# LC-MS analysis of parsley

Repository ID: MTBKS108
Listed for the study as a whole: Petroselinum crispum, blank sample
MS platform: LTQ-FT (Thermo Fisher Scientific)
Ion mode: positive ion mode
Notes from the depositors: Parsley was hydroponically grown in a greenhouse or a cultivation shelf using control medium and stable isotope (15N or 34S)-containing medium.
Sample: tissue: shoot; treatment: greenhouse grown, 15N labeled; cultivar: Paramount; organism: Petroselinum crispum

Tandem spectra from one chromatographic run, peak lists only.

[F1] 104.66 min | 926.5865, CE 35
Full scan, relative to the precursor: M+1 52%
449.3311 14 | 552.5223 20 | 559.1586 18 | 563.7767 11 | 588.1168 29 | 647.5707 11 | 791.4318 47 | 792.6724 31 |
839.2382 17 | 851.9306 20 | 854.7180 30 | 866.3458 31 | 868.7361 100 | 882.5863 17 | 909.8702 42

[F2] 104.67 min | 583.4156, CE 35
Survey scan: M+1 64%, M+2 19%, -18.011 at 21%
183.1308 9 | 193.1806 8 | 198.9062 10 | 203.1476 11 | 207.1233 13 | 221.2088 24 | 223.1323 9 | 233.1160 9 |
237.1257 8 | 247.1702 10 | 293.3131 9 | 299.2426 8 | 323.2612 15 | 329.1752 11 | 354.2128 10 | 371.2364 12 |
375.3917 14 | 377.3744 10 | 385.3657 12 | 423.3013 8 | 445.5074 10 | 492.1779 56 | 527.4496 9 | 547.4131 11 |
548.5219 21 | 565.4653 71 | 566.5461 99 | 567.3041 100

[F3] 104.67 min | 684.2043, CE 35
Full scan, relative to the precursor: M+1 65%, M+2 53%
207.1186 1 | 221.1521 3 | 222.9731 1 | 251.0217 2 | 266.9307 4 | 281.0443 4 | 284.9284 1 | 294.9828 1 |
325.0418 7 | 341.0430 55 | 355.1359 18 | 370.8707 1 | 429.0114 100 | 444.9993 2 | 489.0922 1 | 665.4600 2

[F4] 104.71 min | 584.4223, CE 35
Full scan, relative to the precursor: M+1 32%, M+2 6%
167.0835 15 | 173.1596 14 | 183.0786 14 | 192.7843 13 | 211.1735 13 | 213.0731 13 | 221.1414 18 | 225.2608 12 |
249.2135 13 | 251.1469 14 | 261.2345 16 | 263.1139 14 | 281.2070 13 | 287.0615 13 | 291.3625 15 | 303.3055 19 |
321.3231 19 | 337.2517 12 | 371.2686 21 | 375.0931 19 | 385.1903 13 | 491.7646 47 | 492.4565 33 | 547.5081 15 |
548.4275 18 | 565.3730 77 | 566.4428 81 | 567.2457 100

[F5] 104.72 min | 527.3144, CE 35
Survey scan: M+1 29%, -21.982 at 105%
393.2348 100

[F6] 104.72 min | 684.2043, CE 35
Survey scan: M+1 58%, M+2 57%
207.0815 2 | 221.1551 2 | 251.0555 3 | 266.9824 4 | 281.1048 3 | 295.0269 1 | 325.1153 8 | 341.0836 53 |
355.1331 18 | 358.7399 4 | 429.0176 100 | 445.0551 2 | 489.0042 1 | 665.4035 1 | 666.3825 1

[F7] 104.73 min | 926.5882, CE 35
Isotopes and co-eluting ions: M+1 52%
369.2189 26 | 449.9139 16 | 532.4373 69 | 675.9475 23 | 792.2889 74 | 824.8775 25 | 864.2520 25 | 869.0913 100 |
882.7993 33 | 908.1301 51

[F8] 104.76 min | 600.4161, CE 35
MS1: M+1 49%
207.1133 4 | 209.1996 4 | 221.1021 16 | 222.2009 5 | 233.2299 8 | 273.3329 4 | 281.1871 4 | 287.1796 5 |
299.3556 7 | 352.3186 23 | 360.2942 4 | 365.2565 6 | 366.3864 4 | 372.2739 4 | 377.3433 5 | 378.2325 6 |
390.9691 10 | 392.4851 7 | 441.7137 5 | 494.4906 5 | 507.5392 37 | 508.4452 81 | 520.4005 11 | 563.8652 6 |
564.5718 22 | 581.5787 24 | 582.4644 100 | 585.4424 7

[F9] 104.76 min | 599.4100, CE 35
203.0505 3 | 207.1246 5 | 209.1187 5 | 221.0852 17 | 225.1603 3 | 233.0714 4 | 235.2803 3 | 273.2552 3 |
281.2515 5 | 287.2273 3 | 289.0848 3 | 299.1946 3 | 355.3709 3 | 359.3265 3 | 361.3032 4 | 364.3489 4 |
373.4032 3 | 377.2750 9 | 391.1711 4 | 401.3533 3 | 415.2717 4 | 423.4116 3 | 441.3765 6 | 489.3649 3 |
493.3770 5 | 507.3207 100 | 563.4249 9 | 581.3405 53

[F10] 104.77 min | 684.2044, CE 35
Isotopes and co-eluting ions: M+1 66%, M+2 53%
207.1144 2 | 221.1443 2 | 251.0910 2 | 267.0263 6 | 281.1290 4 | 295.0385 1 | 325.0298 6 | 341.0257 56 |
355.0225 19 | 381.1805 1 | 428.9637 100 | 444.8658 3 | 489.0589 1

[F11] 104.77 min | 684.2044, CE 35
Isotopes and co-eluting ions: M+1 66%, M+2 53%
207.1215 2 | 221.0658 3 | 222.9563 1 | 249.0081 1 | 251.1103 3 | 267.0942 5 | 267.9980 1 | 281.1404 3 |
295.0947 1 | 325.0591 5 | 326.1077 2 | 341.0734 51 | 342.0881 16 | 355.0442 20 | 356.1678 6 | 359.7369 1 |
428.9702 100 | 430.0380 33 | 444.9450 2 | 489.0038 1 | 666.4567 1 | 667.6525 1

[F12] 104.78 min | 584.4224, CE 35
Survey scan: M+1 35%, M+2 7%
195.2245 8 | 209.1747 8 | 211.0984 8 | 213.2682 8 | 285.1776 10 | 303.1681 8 | 304.2413 9 | 309.2456 8 |
323.1331 9 | 355.3896 9 | 371.2300 20 | 381.2836 7 | 383.2590 8 | 397.3700 8 | 411.3175 13 | 413.3416 8 |
425.4374 11 | 428.4522 11 | 441.3930 9 | 461.7948 13 | 475.4288 14 | 492.4127 10 | 493.3931 36 | 497.4225 12 |
511.4141 17 | 566.5450 23 | 567.3174 100 | 568.2496 58

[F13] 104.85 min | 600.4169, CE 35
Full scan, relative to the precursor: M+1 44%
221.1348 12 | 222.1822 8 | 235.1486 7 | 237.0023 12 | 352.1937 10 | 383.3074 5 | 391.2111 7 | 392.1302 8 |
402.2728 6 | 416.3029 7 | 442.3555 9 | 449.3914 6 | 459.5037 7 | 493.4179 6 | 507.3466 11 | 508.3338 52 |
516.4813 5 | 526.1804 7 | 540.1567 5 | 542.5571 10 | 544.6309 5 | 546.5593 8 | 550.3370 5 | 555.5132 9 |
556.5181 9 | 564.5336 14 | 582.3005 100 | 585.3922 6

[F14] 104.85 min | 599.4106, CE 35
203.0557 5 | 209.1437 4 | 221.2112 17 | 233.1703 5 | 237.2186 6 | 261.0571 6 | 291.1932 6 | 299.2288 6 |
331.3190 4 | 337.1276 5 | 341.2587 6 | 355.3837 5 | 359.1494 4 | 367.1802 4 | 377.2327 10 | 391.2645 8 |
411.1382 4 | 418.9603 5 | 427.4237 9 | 431.4323 5 | 441.4167 5 | 493.4632 4 | 507.4488 64 | 525.3564 10 |
541.5462 10 | 545.5298 4 | 563.3192 13 | 581.4276 100

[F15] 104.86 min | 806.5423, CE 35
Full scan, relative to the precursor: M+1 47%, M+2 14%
400.7040 17 | 405.2019 18 | 504.9543 16 | 590.4328 16 | 596.8868 20 | 599.6300 19 | 609.2776 19 | 616.1898 15 |
621.9525 36 | 622.7545 30 | 642.4411 23 | 660.4609 16 | 670.6536 21 | 672.4933 26 | 674.1050 23 | 704.7753 24 |
716.2086 16 | 718.4567 25 | 732.8779 27 | 745.8066 48 | 746.6037 89 | 748.4713 42 | 757.5261 19 | 760.5709 31 |
773.3693 18 | 774.3713 27 | 787.7211 36 | 788.6355 100

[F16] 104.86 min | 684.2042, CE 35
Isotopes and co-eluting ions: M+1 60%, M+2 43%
207.0209 2 | 221.1305 3 | 251.0372 3 | 267.0683 4 | 281.1131 3 | 295.0334 1 | 325.0223 5 | 326.1005 2 |
341.0741 50 | 342.1195 14 | 355.0942 21 | 356.0533 6 | 358.0187 1 | 358.6943 5 | 371.0159 1 | 428.9522 100 |
430.0682 35 | 445.0969 3 | 488.9421 1 | 666.4847 1 | 667.2584 1

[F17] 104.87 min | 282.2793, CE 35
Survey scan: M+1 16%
94.9628 5 | 96.9690 3 | 109.0749 4 | 111.0765 4 | 114.0115 4 | 120.9650 4 | 122.9930 3 | 125.0906 3 |
128.0430 4 | 135.0544 7 | 137.0533 3 | 142.0214 3 | 149.1402 8 | 151.1611 4 | 153.0368 3 | 156.1229 3 |
163.1532 7 | 165.1191 4 | 167.0557 3 | 170.1325 5 | 177.1223 6 | 184.1780 5 | 191.0296 6 | 198.1296 5 |
212.2167 4 | 226.2068 3 | 247.2045 90 | 265.1725 100

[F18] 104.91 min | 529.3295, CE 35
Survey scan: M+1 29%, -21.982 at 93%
393.1581 100 | 394.7871 12 | 395.3899 48

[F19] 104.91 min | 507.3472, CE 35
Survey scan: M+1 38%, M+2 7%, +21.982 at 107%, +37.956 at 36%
150.9516 5 | 255.1985 8 | 269.2745 15 | 271.1405 20 | 283.2775 8 | 323.3131 9 | 325.2203 7 | 337.0997 6 |
339.2895 5 | 341.3444 9 | 345.1274 5 | 370.9605 7 | 373.1719 5 | 377.1940 6 | 389.3730 10 | 391.3116 5 |
403.2202 5 | 405.3655 15 | 407.2834 6 | 419.2786 10 | 421.3731 6 | 423.3904 6 | 433.0693 6 | 445.4165 6 |
447.4496 21 | 449.3914 18 | 471.1576 22 | 489.2570 100

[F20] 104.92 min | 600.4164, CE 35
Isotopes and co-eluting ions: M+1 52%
211.9369 5 | 221.1245 10 | 222.1339 6 | 273.3222 4 | 282.3033 5 | 290.2707 5 | 303.8371 4 | 311.3885 4 |
375.3378 4 | 377.4033 7 | 378.1381 12 | 391.3027 4 | 392.3391 9 | 419.3107 5 | 420.3999 7 | 426.3223 4 |
443.2627 4 | 444.5316 8 | 494.4866 6 | 507.5416 7 | 508.3862 38 | 526.3149 7 | 539.9127 6 | 555.1852 11 |
564.3826 6 | 582.3317 100 | 583.1119 7 | 585.5103 8

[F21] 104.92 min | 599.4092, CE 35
207.2248 7 | 221.1401 12 | 235.1332 6 | 261.2365 5 | 275.1995 5 | 281.2272 6 | 287.2102 8 | 305.3406 8 |
329.2298 5 | 359.3114 5 | 363.2371 5 | 364.3137 9 | 365.2080 5 | 373.0970 5 | 377.3344 12 | 413.3013 5 |
419.0364 8 | 425.1260 5 | 441.3158 8 | 467.3795 5 | 493.4286 4 | 507.4062 66 | 525.2558 13 | 539.1893 7 |
541.2581 8 | 555.3818 10 | 563.5284 12 | 581.3550 100

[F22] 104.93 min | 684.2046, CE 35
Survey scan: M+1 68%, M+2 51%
207.0208 2 | 221.0815 3 | 222.2706 1 | 251.1014 2 | 266.9359 4 | 267.9813 1 | 281.0755 3 | 294.9797 1 |
325.0383 6 | 326.1375 1 | 341.0164 49 | 342.0497 17 | 355.0427 20 | 356.0706 6 | 358.4446 5 | 429.0484 100 |
430.0101 36 | 444.8445 2 | 666.5904 2 | 667.4279 1

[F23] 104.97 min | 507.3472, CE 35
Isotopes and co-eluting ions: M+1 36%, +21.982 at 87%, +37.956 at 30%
151.1400 8 | 252.9895 6 | 255.2051 13 | 271.3235 8 | 285.1021 10 | 296.3616 7 | 303.1395 5 | 321.2517 6 |
325.4003 8 | 337.2282 9 | 339.2244 10 | 345.1064 5 | 357.4214 5 | 365.3892 5 | 389.3702 10 | 391.3704 7 |
393.2804 9 | 395.3203 7 | 405.3982 19 | 407.1640 9 | 419.2480 14 | 423.3486 6 | 433.1955 12 | 447.2807 33 |
449.2178 8 | 461.3200 5 | 471.2901 16 | 489.3145 100

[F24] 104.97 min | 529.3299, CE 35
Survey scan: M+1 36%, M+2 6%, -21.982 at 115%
393.2276 100 | 394.5192 6 | 395.3192 68

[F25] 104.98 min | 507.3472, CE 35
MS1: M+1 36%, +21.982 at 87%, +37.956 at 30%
242.1051 8 | 256.3001 19 | 269.2657 24 | 270.1157 12 | 283.2845 7 | 284.1947 16 | 285.0733 9 | 296.3686 6 |
324.2696 11 | 342.2249 6 | 366.2309 7 | 378.1779 9 | 390.3969 6 | 406.3351 13 | 408.2260 9 | 420.3498 8 |
421.3177 6 | 448.4008 37 | 450.3778 10 | 459.2420 15 | 462.3294 9 | 472.5312 16 | 477.1859 14 | 489.4005 8 |
490.3477 100 | 491.3093 10 | 494.2617 8 | 498.8485 7

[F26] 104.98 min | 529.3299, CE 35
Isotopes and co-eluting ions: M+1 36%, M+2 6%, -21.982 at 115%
393.3484 70 | 394.2845 100 | 395.2806 39 | 396.2705 72 | 512.4163 1

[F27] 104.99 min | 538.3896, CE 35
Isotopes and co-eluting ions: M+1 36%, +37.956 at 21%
240.1317 2 | 265.2844 3 | 281.3023 100 | 282.2767 35 | 285.3218 2 | 321.1995 2 | 374.3751 3 | 378.4158 2 |
395.1519 3 | 420.3372 3 | 450.2830 2 | 457.5143 2 | 461.1398 6 | 476.2883 3 | 477.4417 2 | 478.3909 3 |
479.4161 2 | 480.5596 8 | 481.9932 2 | 489.3558 11 | 491.9140 2 | 492.9698 2 | 494.0664 3 | 506.4838 7 |
507.2004 24 | 519.5684 6 | 520.4083 13 | 521.2098 5

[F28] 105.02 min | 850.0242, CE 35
602.9790 100

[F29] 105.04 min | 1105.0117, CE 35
478.9872 22 | 998.4236 23 | 1059.2264 83 | 1087.8108 100

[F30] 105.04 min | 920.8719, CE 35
603.1866 100 | 616.3013 47 | 719.6616 40 | 737.9694 82 | 815.5030 43 | 889.0721 55 | 902.4794 86 | 903.3533 78

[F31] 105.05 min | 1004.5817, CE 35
322.1034 42 | 515.8129 95 | 648.0789 38 | 734.1796 100 | 873.6520 47 | 914.4109 42

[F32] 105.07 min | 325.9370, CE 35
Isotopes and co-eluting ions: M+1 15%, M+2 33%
207.9308 4 | 213.0591 4 | 253.8690 1 | 263.0692 1 | 264.9954 1 | 266.2627 1 | 268.1463 19 | 269.1505 100 |
270.2811 9 | 279.3316 2 | 280.3454 1 | 281.9083 2 | 283.1000 2 | 284.7069 19 | 289.8010 1 | 296.7502 3 |
299.1936 1 | 307.1376 3 | 308.0792 4 | 310.9894 1 | 313.6684 2 | 316.6888 3

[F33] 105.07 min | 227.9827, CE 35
186.9455 100

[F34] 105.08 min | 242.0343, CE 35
80.0931 1 | 96.9610 1 | 98.9713 3 | 121.1217 1 | 123.0720 1 | 128.0996 2 | 146.9174 1 | 149.0094 2 |
164.0959 3 | 180.0604 3 | 181.1696 3 | 184.1836 4 | 195.0947 2 | 196.0530 3 | 197.8268 15 | 198.8873 2 |
200.0771 8 | 200.9630 84 | 211.9245 6 | 213.2284 11 | 213.9405 100 | 218.8216 3 | 221.9659 23 | 223.1919 19 |
224.0875 17 | 225.1438 2 | 226.0899 2 | 227.2512 3

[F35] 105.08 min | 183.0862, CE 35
129.0291 2 | 141.8900 100 | 147.0242 9 | 164.9875 16

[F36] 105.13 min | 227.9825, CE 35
186.8478 100 | 208.9870 1 | 216.0728 1

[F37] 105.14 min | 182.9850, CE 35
141.8198 100 | 147.0181 1 | 164.9352 2

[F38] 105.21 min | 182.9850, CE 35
138.8764 1 | 141.9524 100

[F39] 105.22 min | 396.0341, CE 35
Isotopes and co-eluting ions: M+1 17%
234.1613 4 | 251.9778 3 | 275.9861 100 | 292.0260 2 | 294.2471 4 | 300.0587 2 | 302.0284 4 | 305.9753 49 |
308.0212 5 | 336.0367 8 | 347.7462 3 | 349.9954 4 | 352.0147 5 | 353.9770 9 | 355.3042 20 | 355.9465 16 |
366.3068 5 | 367.8398 4 | 374.3862 3 | 375.3362 3 | 375.9447 3 | 377.1712 3 | 377.9342 15 | 380.9897 6 |
382.0711 2 | 383.9683 4 | 386.1731 4 | 387.2083 5

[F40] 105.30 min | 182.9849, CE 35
139.0193 2 | 141.8582 100 | 159.7370 1 | 166.9626 1

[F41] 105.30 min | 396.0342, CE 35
147.1929 3 | 234.0622 11 | 276.0276 100 | 278.2145 3 | 281.7015 3 | 288.0063 3 | 294.0869 7 | 302.1333 4 |
305.9591 59 | 313.0407 3 | 315.2839 5 | 336.1931 4 | 338.2224 4 | 349.6611 3 | 350.7430 4 | 352.0815 11 |
354.1483 12 | 355.1386 13 | 355.8194 28 | 364.0619 3 | 365.6862 6 | 366.6980 8 | 368.0330 4 | 373.0107 3 |
373.8029 9 | 374.7177 7 | 378.3182 4 | 381.2333 3

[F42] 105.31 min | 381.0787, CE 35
187.2295 11 | 200.9799 49 | 219.0122 19 | 236.9966 11 | 247.2544 10 | 269.0148 17 | 279.1519 10 | 307.2762 10 |
318.7046 11 | 320.8831 19 | 327.2694 12 | 335.0274 60 | 336.7871 21 | 338.1898 29 | 338.9984 12 | 340.1230 15 |
343.3206 11 | 350.9554 51 | 352.8348 22 | 358.0212 19 | 360.1251 27 | 361.0055 17 | 363.0714 100 | 364.0511 19 |
365.7836 10 | 369.0557 10 | 370.8023 31 | 371.8242 47

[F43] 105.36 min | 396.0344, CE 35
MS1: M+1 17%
233.9333 5 | 276.0430 100 | 294.0816 6 | 302.0470 4 | 305.9539 62 | 307.9844 4 | 313.7701 4 | 315.0855 5 |
327.0016 4 | 330.1192 5 | 335.6926 12 | 336.9686 7 | 338.0430 4 | 352.9509 7 | 354.0395 11 | 355.0880 4 |
355.7782 21 | 365.6726 12 | 366.7381 4 | 372.9143 5 | 373.8011 10 | 374.9593 12 | 375.9761 4 | 377.3175 15 |
377.9374 17 | 379.8219 6 | 381.7416 5 | 383.8601 10

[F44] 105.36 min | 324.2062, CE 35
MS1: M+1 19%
212.1152 2 | 268.1235 100 | 303.1834 1 | 306.0131 1 | 314.7658 1

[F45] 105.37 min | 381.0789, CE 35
200.9581 49 | 219.1138 24 | 272.2310 7 | 274.9126 24 | 275.9896 10 | 283.0005 8 | 287.0253 8 | 290.8345 13 |
294.1500 9 | 309.0178 6 | 309.8546 22 | 318.9860 11 | 321.0644 26 | 321.7262 7 | 334.7187 26 | 335.3455 19 |
339.6829 20 | 341.0379 10 | 342.0479 19 | 343.8771 10 | 350.9043 29 | 358.8335 13 | 360.0934 53 | 360.8107 8 |
363.0226 100 | 366.3921 12 | 368.8452 10 | 373.2834 9
